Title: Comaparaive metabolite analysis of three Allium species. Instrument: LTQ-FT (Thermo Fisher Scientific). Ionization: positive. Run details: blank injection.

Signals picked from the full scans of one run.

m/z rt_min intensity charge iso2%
227.983 22.48 1.7e4 - -
243.071 22.51 1.3e4 - -
182.985 22.54 1.4e4 - -
612.166 22.57 1.1e4 - -
223.063 22.60 1.7e4 - -
539.612 22.60 1.6e4 - -
432.020 22.63 3.0e4 - -
389.111 22.69 1.5e4 - -
419.190 22.69 1.2e4 - -
239.212 22.72 7.3e3 - -
266.233 22.75 4.1e4 - -
249.206 22.78 2.6e4 - -
359.748 22.78 2.1e4 - -
391.284 22.78 2.0e4 - -
431.080 22.78 1.5e4 - -
308.002 22.78 1.5e4 - -
380.022 22.78 1.2e4 - -
242.074 22.78 1.2e4 - -
142.097 22.84 4.7e4 - -
267.236 22.84 1.2e4 - -
305.003 22.87 8.5e3 - -
224.186 22.90 2.0e4 - -
538.147 22.90 1.4e4 - -
613.163 22.90 1.0e4 - -
307.998 22.93 2.0e4 - -
1103.700 22.93 1.3e4 - -
613.932 22.97 2.4e4 - -
552.062 22.99 2.1e4 - -
208.082 22.99 1.9e4 - -
190.071 22.99 1.9e4 - -
223.063 22.99 1.8e4 - -
269.811 22.99 1.6e4 - -
556.172 23.02 2.4e4 - -
266.232 23.05 4.9e4 - -
1146.749 23.05 1.8e4 - -
630.190 23.05 1.6e4 - -
539.145 23.05 8.7e3 - -
534.051 23.08 1.4e4 - -
378.042 23.08 1.3e4 - -
379.038 23.11 5.1e4 1 -
